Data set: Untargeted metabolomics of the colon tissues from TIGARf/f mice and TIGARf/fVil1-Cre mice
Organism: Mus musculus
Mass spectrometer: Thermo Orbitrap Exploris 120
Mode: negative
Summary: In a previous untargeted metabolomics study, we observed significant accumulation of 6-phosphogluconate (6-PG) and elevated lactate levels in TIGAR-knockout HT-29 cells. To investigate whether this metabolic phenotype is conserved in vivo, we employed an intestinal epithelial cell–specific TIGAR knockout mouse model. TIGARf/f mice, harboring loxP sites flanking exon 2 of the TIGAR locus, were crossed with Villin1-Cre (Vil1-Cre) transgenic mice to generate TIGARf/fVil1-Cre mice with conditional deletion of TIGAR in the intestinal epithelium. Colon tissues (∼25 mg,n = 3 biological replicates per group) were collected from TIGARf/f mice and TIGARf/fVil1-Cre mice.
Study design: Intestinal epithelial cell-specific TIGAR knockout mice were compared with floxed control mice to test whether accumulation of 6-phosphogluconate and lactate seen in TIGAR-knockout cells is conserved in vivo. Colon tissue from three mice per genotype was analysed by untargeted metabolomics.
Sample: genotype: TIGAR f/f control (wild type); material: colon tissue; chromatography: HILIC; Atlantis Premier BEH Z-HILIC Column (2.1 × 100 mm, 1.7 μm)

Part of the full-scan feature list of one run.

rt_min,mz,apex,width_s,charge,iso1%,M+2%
6.58,649.1015,8.5e5,8,-,-,-
6.58,426.0568,7.3e5,5,-,-,-
6.59,88.0404,1.4e6,9,-,-,-
6.59,169.0619,1.2e6,3,-,-,-
6.59,74.0247,5.3e5,10,-,-,-
6.59,100.0040,4.4e5,5,-,-,-
6.59,175.0183,1.4e6,3,-,-,-
6.59,779.1272,8.0e5,3,1,27,-
6.60,203.0496,2.5e6,5,1,8,4
6.60,305.0817,4.5e5,4,-,-,-
6.60,463.9863,3.8e5,4,-,-,-
6.60,409.0427,1.7e6,5,1,18,-
6.61,427.0533,2.1e6,5,1,18,6
6.61,89.0244,2.0e6,1,-,-,-
6.61,129.0194,1.9e6,4,-,-,-
6.61,115.0037,1.1e6,2,-,-,-
6.61,391.0321,8.4e5,5,-,-,-
6.61,191.0254,5.2e5,3,-,-,-
6.61,408.0463,4.5e5,5,-,-,-
6.62,191.0139,4.3e5,4,-,-,-
6.62,457.6025,4.1e5,9,-,-,-
6.62,85.0295,1.3e6,3,1,5,-
6.62,333.0286,1.0e6,2,2,23,-
6.62,337.0405,6.3e5,4,-,-,-
6.63,667.0645,2.0e6,2,-,-,-
6.63,669.0593,9.3e5,3,1,29,24
6.63,361.9956,3.5e5,3,-,-,-
6.63,334.0263,4.6e5,2,-,-,-
6.64,168.9894,1.4e6,5,-,-,-
6.64,189.0405,4.0e5,5,1,9,-
6.64,89.0244,2.2e6,5,-,-,-
6.65,133.0143,2.5e6,10,-,-,-
6.65,205.0354,1.6e6,4,1,8,2
6.65,88.0404,1.2e6,52,1,6,-
6.65,655.1090,1.0e6,5,1,21,7
6.65,677.0904,4.6e5,4,1,24,-
6.65,363.0342,4.5e5,4,1,17,-
6.67,134.0473,5.9e5,19,-,-,-
6.67,146.9660,3.4e5,1,-,-,-
6.67,115.0037,9.5e5,4,-,-,-
6.69,141.0170,1.4e6,5,-,-,-
6.69,230.1510,5.4e5,6,1,12,-
6.69,146.9660,4.8e5,2,-,-,-
6.69,116.9286,4.2e5,1,-,-,-
6.69,325.5196,6.5e5,8,2,23,-
6.70,83.0251,5.6e5,19,-,-,-
6.70,652.0465,5.5e5,7,-,-,-
6.70,191.0230,4.3e5,2,-,-,-
6.70,290.9677,3.9e5,4,-,-,-
6.71,141.0170,1.4e6,1,-,-,-
6.71,87.0088,7.0e5,2,-,-,-
6.71,85.0295,6.2e5,4,-,-,-
6.71,78.9591,4.3e5,1,-,-,-
6.71,402.9945,1.1e6,4,1,11,-
6.71,601.0092,1.0e6,4,1,19,5
6.71,622.9911,6.5e5,4,1,18,-
6.71,154.9986,5.0e5,3,1,7,-
6.72,201.0255,1.3e6,57,-,-,-
6.72,78.9590,3.9e5,3,-,-,-
6.73,168.9894,1.2e6,10,-,-,-
6.74,85.0043,3.8e5,3,-,-,-
6.75,194.9058,9.5e5,25,-,-,-
6.76,89.0244,1.8e6,2,-,-,-
6.76,116.9286,5.0e5,75,-,-,-
6.76,74.0248,3.8e5,1,-,-,-
6.80,74.0248,3.7e5,6,-,-,-
6.81,141.0170,1.6e6,15,-,-,-
6.82,143.9915,4.3e5,6,-,-,-
6.86,89.0245,1.7e6,2,-,-,-
6.87,89.0244,1.8e6,3,-,-,-
6.88,112.9373,1.6e6,1,-,-,-
6.89,115.0037,4.3e5,1,-,-,-
6.90,168.9894,1.2e6,13,-,-,-
6.91,112.9373,3.3e6,3,-,-,-
6.91,133.0143,1.3e6,12,-,-,-
6.91,111.0088,5.4e5,6,-,-,-
6.91,115.0037,4.6e5,1,-,-,-
6.91,114.9331,3.4e5,3,-,-,-
6.92,115.0037,4.0e5,3,-,-,-
6.93,74.0248,3.6e5,7,1,3,-
6.94,131.0826,1.3e6,7,1,6,-
6.94,173.1044,2.7e6,7,1,6,-
6.95,255.1075,6.9e5,8,1,9,-
6.95,258.0820,6.4e5,7,1,7,-
6.96,89.0244,1.7e6,4,-,-,-
6.96,83.0251,5.6e5,7,-,-,-
6.96,115.0037,3.6e5,2,-,-,-
6.99,89.0244,1.7e6,2,-,-,-
6.99,143.9914,4.7e5,1,-,-,-
7.01,143.9915,4.7e5,1,-,-,-
7.03,83.0251,5.2e5,6,-,-,-
7.04,143.9915,4.9e5,1,-,-,-
7.04,89.0244,1.6e6,2,-,-,-
7.08,141.0170,1.7e6,7,-,-,-
7.08,143.9915,5.8e5,11,-,-,-
7.13,89.0244,1.5e6,3,-,-,-
7.17,194.9058,7.5e5,6,-,-,-
7.17,83.0251,5.3e5,4,-,-,-
7.19,194.9058,7.7e5,13,-,-,-
7.20,481.9770,1.1e6,11,1,12,4
7.21,563.9679,4.8e5,11,-,-,-
7.21,251.4697,6.3e5,11,2,18,-
7.23,89.0244,1.5e6,4,-,-,-
7.23,145.0983,2.7e6,2,1,7,-
7.25,133.0143,7.9e5,11,-,-,-
7.26,83.0251,5.2e5,3,-,-,-
7.28,146.9660,3.2e6,52,-,-,-
7.28,89.0244,1.6e6,3,-,-,-
7.28,83.0251,5.9e5,3,-,-,-
7.28,227.1013,6.6e5,12,1,11,-
7.29,131.0826,6.4e5,5,-,-,-
7.29,89.0244,1.5e6,1,-,-,-
7.29,230.0758,8.3e5,9,-,-,-
7.31,89.0244,1.5e6,2,-,-,-
7.32,168.9894,1.3e6,7,-,-,-
7.35,141.0170,1.5e6,2,-,-,-
7.35,131.0826,4.5e5,3,-,-,-
7.36,89.0244,1.4e6,3,-,-,-
7.36,83.0251,5.2e5,5,-,-,-
7.37,141.0170,1.5e6,1,-,-,-
7.41,141.0170,1.6e6,4,-,-,-
7.41,89.0244,1.4e6,2,-,-,-
7.42,168.9894,1.3e6,2,-,-,-
7.42,194.9058,5.0e5,27,-,-,-
7.45,141.0170,1.7e6,1,-,-,-
7.45,89.0244,1.3e6,2,-,-,-
7.45,143.9915,5.8e5,11,-,-,-
7.49,89.0244,1.3e6,3,-,-,-
7.51,141.0170,1.8e6,5,-,-,-
7.51,168.9894,1.4e6,7,-,-,-
7.53,88.0404,7.4e5,7,-,-,-
7.55,89.0244,1.4e6,7,-,-,-
7.55,141.0170,1.8e6,4,-,-,-
7.57,168.9894,1.4e6,4,-,-,-
7.61,143.9915,6.4e5,7,-,-,-
7.62,89.0244,1.3e6,2,-,-,-
7.63,141.0170,1.8e6,3,-,-,-
7.64,168.9894,1.4e6,2,-,-,-
7.64,112.0517,9.6e5,2,-,-,-
7.66,88.0404,7.2e5,1,-,-,-
7.67,141.0170,1.8e6,3,-,-,-
7.69,88.0404,7.3e5,21,-,-,-
7.70,143.9915,6.6e5,2,-,-,-
7.71,89.0244,1.3e6,17,-,-,-
7.72,141.0170,1.9e6,6,-,-,-
7.72,201.0255,9.2e5,7,-,-,-
7.75,168.9894,1.5e6,6,-,-,-
7.78,143.9915,6.7e5,11,-,-,-
7.82,141.0170,1.9e6,2,-,-,-
7.87,78.9590,3.9e5,2,-,-,-
7.89,201.0255,1.0e6,30,-,-,-
7.90,194.9058,4.6e5,6,-,-,-
7.91,78.9590,4.4e5,4,-,-,-
7.92,83.0251,5.5e5,32,-,-,-
7.93,168.9894,1.5e6,11,-,-,-
7.95,78.9590,4.6e5,1,-,-,-
7.96,141.0170,1.8e6,13,-,-,-
7.97,78.9590,4.7e5,2,-,-,-
7.97,89.0244,1.2e6,2,-,-,-
7.98,521.9833,5.9e5,31,1,14,4
8.00,463.9862,5.2e5,32,-,-,-
8.01,271.4728,6.0e5,33,-,-,-
8.01,89.0244,1.2e6,4,-,-,-
8.01,83.0251,5.4e5,9,-,-,-
8.01,78.9590,4.7e5,4,-,-,-
8.06,89.0244,1.2e6,8,-,-,-
8.06,112.0517,1.0e6,39,-,-,-
8.07,78.9590,4.5e5,2,-,-,-
8.10,78.9590,4.5e5,3,-,-,-
8.10,88.0404,6.7e5,18,-,-,-
8.10,83.0251,5.2e5,3,-,-,-
8.13,78.9591,4.4e5,2,-,-,-
8.15,83.0251,5.2e5,3,-,-,-
8.19,89.0244,1.1e6,8,-,-,-
8.22,143.9915,6.0e5,14,-,-,-
8.24,168.9894,1.7e6,18,-,-,-
8.24,78.9590,3.5e5,7,-,-,-
8.26,141.0170,1.7e6,2,-,-,-
8.27,168.9894,1.7e6,4,-,-,-
8.27,83.0251,5.3e5,6,-,-,-
8.28,143.9915,5.7e5,3,-,-,-
8.29,146.9660,3.5e6,42,-,-,-
8.31,201.0255,8.4e5,13,-,-,-
8.32,168.9894,1.7e6,2,-,-,-
8.32,89.0244,1.0e6,9,-,-,-
8.33,88.0404,6.0e5,37,-,-,-
8.35,141.0170,1.7e6,9,-,-,-
8.37,83.0251,4.6e5,2,-,-,-
8.39,143.9915,5.5e5,1,-,-,-
8.39,83.0251,5.0e5,1,-,-,-
8.41,83.0251,4.7e5,2,-,-,-
8.42,143.9915,5.7e5,2,-,-,-
8.46,83.0251,5.0e5,1,-,-,-
8.46,168.9894,1.8e6,5,-,-,-
8.48,141.0170,1.7e6,2,-,-,-
8.48,168.9894,1.9e6,1,-,-,-
8.49,83.0251,4.9e5,2,-,-,-
8.52,143.9915,5.0e5,2,-,-,-
8.52,83.0251,4.8e5,6,-,-,-
8.55,168.9894,2.0e6,4,-,-,-
